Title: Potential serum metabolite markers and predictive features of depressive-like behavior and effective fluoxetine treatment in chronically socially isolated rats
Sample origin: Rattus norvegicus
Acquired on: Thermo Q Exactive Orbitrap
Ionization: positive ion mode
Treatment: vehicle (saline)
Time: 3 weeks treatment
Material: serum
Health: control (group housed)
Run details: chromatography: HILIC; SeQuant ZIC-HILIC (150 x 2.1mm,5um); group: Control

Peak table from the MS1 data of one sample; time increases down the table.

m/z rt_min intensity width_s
133.0630 14.44 2.6e4 33
178.0859 14.44 2.5e4 99
82.0651 14.44 2.2e4 30
298.1865 14.44 2.2e4 30
140.1067 14.44 2.1e4 66
257.3025 14.44 2.0e4 13
205.0412 14.44 1.9e4 72
187.1437 14.50 8.3e5 16
133.1333 14.50 3.8e5 13
227.1747 14.50 1.3e5 16
253.1995 14.50 1.1e5 16
170.0921 14.50 1.1e5 16
217.1541 14.50 1.1e5 13
142.1224 14.50 9.9e4 46
209.1255 14.50 8.5e4 13
228.2682 14.50 4.6e4 43
684.2532 14.50 3.3e4 16
106.0860 14.50 2.1e4 30
121.0646 14.50 1.9e4 46
64.0159 14.66 1.2e6 13
225.1316 14.66 3.1e5 13
162.0758 14.66 2.6e5 16
255.1333 14.66 1.8e5 43
172.1077 14.66 1.3e5 10
203.1398 14.66 9.1e4 23
202.0682 14.66 8.2e4 13
359.1788 14.66 4.2e4 16
81.0426 14.66 4.1e4 75
107.9666 14.66 4.0e4 56
136.0479 14.66 3.5e4 46
240.1006 14.66 3.0e4 33
180.0863 14.72 5.6e5 16
199.1186 14.72 2.7e5 13
60.0446 14.72 2.3e5 39
231.1697 14.72 8.6e4 16
717.3498 14.72 5.3e4 13
145.0493 14.72 4.5e4 13
140.0815 14.72 2.5e4 33
117.1020 14.72 2.1e4 33
92.0367 14.72 1.9e4 69
198.1234 14.77 9.6e5 13
220.1052 14.77 5.7e5 13
154.1336 14.77 2.6e5 13
212.1389 14.77 5.3e4 17
83.0812 14.77 3.6e4 49
83.0720 14.77 3.1e4 17
190.9789 14.77 2.8e4 112
188.0914 14.77 2.3e4 49
119.0601 14.77 1.9e4 49
260.1598 14.83 3.2e5 20
266.1857 14.83 8.6e4 16
210.1960 14.83 5.6e4 13
88.0504 14.83 5.0e4 115
195.9931 14.83 2.5e4 159
111.0439 14.83 2.3e4 46
204.1470 14.88 1.5e5 23
158.1285 14.88 1.3e5 26
884.4542 14.94 1.3e5 13
884.7047 14.94 1.1e5 16
885.2048 14.94 6.0e4 13
404.1738 14.99 6.9e4 16
83.0407 14.99 4.6e4 30
100.0391 14.99 3.7e4 138
248.9826 14.99 2.4e4 40
134.0809 14.99 2.1e4 92
192.0614 15.05 6.0e5 66
223.9879 15.05 1.0e5 181
217.1542 15.05 1.0e5 16
206.0770 15.05 1.0e5 62
81.0473 15.05 4.7e4 13
165.0672 15.05 4.3e4 59
211.0559 15.05 2.7e4 46
222.0218 15.05 2.5e4 59
196.0035 15.05 2.2e4 72
213.9825 15.05 2.1e4 43
184.0565 15.05 2.1e4 56
211.0671 15.05 2.0e4 26
208.0747 15.05 1.9e4 23
88.0755 15.10 8.6e5 85
197.1029 15.10 7.1e5 16
123.0401 15.10 5.9e5 33
164.0665 15.10 4.1e5 59
152.0357 15.10 3.3e5 62
146.0809 15.10 3.1e5 26
94.0449 15.10 1.6e5 49
206.1139 15.10 1.3e5 13
211.1186 15.10 1.2e5 16
170.0408 15.10 7.9e4 72
141.0506 15.10 5.6e4 49
169.0455 15.10 5.5e4 62
124.0411 15.10 4.7e4 59
180.0765 15.10 4.1e4 13
153.9931 15.10 2.2e4 56
74.0963 15.15 1.6e6 53
165.0506 15.15 9.3e5 59
130.1588 15.15 4.8e5 30
276.1547 15.15 4.5e5 13
219.0848 15.15 2.0e5 13
180.0863 15.15 1.6e5 13
110.0081 15.15 9.9e4 62
